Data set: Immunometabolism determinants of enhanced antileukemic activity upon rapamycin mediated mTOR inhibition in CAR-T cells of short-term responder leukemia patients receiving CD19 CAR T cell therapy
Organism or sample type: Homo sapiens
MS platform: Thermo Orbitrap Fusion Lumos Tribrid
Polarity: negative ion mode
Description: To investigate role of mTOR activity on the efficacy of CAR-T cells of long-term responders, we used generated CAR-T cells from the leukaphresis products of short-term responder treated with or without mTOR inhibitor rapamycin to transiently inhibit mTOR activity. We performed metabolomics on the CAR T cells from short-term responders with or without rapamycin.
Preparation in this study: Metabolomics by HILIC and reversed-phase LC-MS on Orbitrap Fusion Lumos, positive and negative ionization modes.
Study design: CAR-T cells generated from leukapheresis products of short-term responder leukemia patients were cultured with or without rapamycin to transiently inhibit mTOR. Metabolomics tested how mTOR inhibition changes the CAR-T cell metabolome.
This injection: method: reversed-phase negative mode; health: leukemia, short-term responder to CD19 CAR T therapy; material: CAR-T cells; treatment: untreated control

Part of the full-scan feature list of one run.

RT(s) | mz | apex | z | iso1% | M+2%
60 | 752.3490 | 4.3e5 | - | - | -
60 | 786.3435 | 3.9e5 | 2 | 62 | -
60 | 820.3372 | 3.8e5 | - | - | -
60 | 888.3238 | 3.3e5 | - | - | -
60 | 771.8289 | 3.1e5 | - | - | -
60 | 954.7609 | 3.0e5 | - | - | -
60 | 854.3302 | 2.9e5 | - | - | -
60 | 737.8360 | 2.9e5 | - | - | -
60 | 718.3559 | 2.7e5 | 2 | 91 | -
60 | 794.3292 | 2.5e5 | - | - | -
60 | 703.8417 | 2.4e5 | - | - | -
60 | 719.8591 | 2.3e5 | - | - | -
60 | 669.8480 | 2.2e5 | - | - | -
60 | 813.8102 | 2.2e5 | - | - | -
60 | 915.7957 | 2.1e5 | - | - | -
60 | 964.2978 | 2.0e5 | - | - | -
60 | 922.8174 | 1.7e5 | - | - | -
60 | 523.8495 | 1.6e5 | - | - | -
60 | 156.9755 | 3.4e5 | - | - | -
60 | 805.8232 | 3.0e5 | 1 | 66 | -
60 | 1167.2929 | 2.7e5 | - | - | -
60 | 862.3169 | 2.6e5 | - | - | -
60 | 760.3355 | 2.6e5 | - | - | -
60 | 1183.4455 | 2.5e5 | - | - | -
60 | 828.3233 | 2.3e5 | - | - | -
60 | 821.8405 | 1.6e5 | - | - | -
60 | 941.7972 | 1.5e5 | - | - | -
61 | 1200.7840 | 6.4e5 | - | - | -
61 | 1030.1338 | 5.5e5 | - | - | -
61 | 1250.7501 | 4.8e5 | 1 | 57 | -
61 | 1031.3178 | 4.8e5 | - | - | -
61 | 1268.7706 | 4.5e5 | - | - | -
61 | 1065.3123 | 4.1e5 | 2 | 94 | -
61 | 1276.7581 | 3.9e5 | - | - | -
61 | 450.9077 | 3.9e5 | - | - | -
61 | 1070.1342 | 3.6e5 | - | - | -
61 | 1209.2732 | 3.4e5 | - | - | -
61 | 1302.7583 | 3.2e5 | - | - | -
61 | 956.8208 | 3.2e5 | - | - | -
61 | 1070.4684 | 3.1e5 | - | - | -
61 | 1138.1218 | 3.1e5 | - | - | -
61 | 380.9041 | 2.9e5 | - | - | -
61 | 1099.3051 | 2.8e5 | 2 | 80 | -
61 | 1133.2985 | 2.7e5 | 2 | 92 | -
61 | 1336.7580 | 2.5e5 | - | - | -
61 | 839.8164 | 2.4e5 | - | - | -
61 | 290.9348 | 2.4e5 | - | - | -
61 | 1093.1311 | 2.4e5 | - | - | -
61 | 1277.2602 | 2.4e5 | - | - | -
61 | 516.8789 | 2.1e5 | - | - | -
61 | 873.8105 | 2.1e5 | - | - | -
61 | 358.9222 | 1.9e5 | - | - | -
62 | 1107.2918 | 5.4e5 | 2 | 72 | -
62 | 1075.4592 | 5.4e5 | - | - | -
62 | 997.3243 | 5.3e5 | 2 | 119 | -
62 | 1310.7523 | 5.2e5 | - | - | -
62 | 1352.7334 | 5.0e5 | 1 | 59 | -
62 | 1024.8087 | 4.8e5 | - | - | -
62 | 1141.2857 | 4.8e5 | 2 | 82 | -
62 | 1007.4711 | 4.7e5 | - | - | -
62 | 1143.4454 | 4.1e5 | - | - | -
62 | 1030.4676 | 4.0e5 | - | - | -
62 | 1175.2798 | 3.9e5 | - | - | -
62 | 1002.1465 | 3.8e5 | - | - | -
62 | 1092.7962 | 3.8e5 | - | - | -
62 | 1166.1075 | 3.7e5 | - | - | -
62 | 1166.4436 | 3.7e5 | 3 | 170 | -
62 | 1121.1186 | 3.3e5 | - | - | -
62 | 1420.7204 | 3.2e5 | - | - | -
62 | 1217.2593 | 3.1e5 | 2 | 143 | -
62 | 1025.1435 | 3.0e5 | - | - | -
62 | 1121.4513 | 2.9e5 | - | - | -
62 | 1378.7358 | 2.8e5 | - | - | -
62 | 1386.7238 | 2.8e5 | - | - | -
62 | 990.1334 | 2.8e5 | - | - | -
62 | 1251.2531 | 2.5e5 | 2 | 111 | -
62 | 1370.7486 | 2.4e5 | - | - | -
62 | 1126.4430 | 2.4e5 | 3 | 128 | -
62 | 974.1604 | 2.1e5 | - | - | -
62 | 1412.7338 | 2.0e5 | - | - | -
62 | 677.8355 | 1.8e5 | - | - | -
62 | 1256.7563 | 1.7e5 | - | - | -
62 | 1242.7650 | 6.0e5 | - | - | -
62 | 1073.2985 | 5.6e5 | 2 | 73 | -
62 | 1098.1209 | 5.0e5 | - | - | -
62 | 1103.4468 | 5.0e5 | - | - | -
62 | 1052.7955 | 4.9e5 | - | - | -
62 | 1081.2858 | 4.7e5 | 2 | 166 | -
62 | 1047.4715 | 4.6e5 | 3 | 161 | -
62 | 1120.7831 | 4.6e5 | - | - | -
62 | 1234.7742 | 4.5e5 | - | - | -
62 | 623.3937 | 4.4e5 | - | - | -
62 | 1115.4597 | 4.4e5 | 3 | 114 | -
62 | 1171.4346 | 4.4e5 | - | - | -
62 | 1058.1212 | 4.3e5 | - | - | -
62 | 1115.2783 | 4.3e5 | 2 | 117 | -
62 | 1149.2725 | 4.0e5 | 2 | 152 | -
62 | 1188.7704 | 3.6e5 | - | - | -
62 | 1183.2656 | 3.6e5 | 2 | 103 | -
62 | 1063.4449 | 3.5e5 | - | - | -
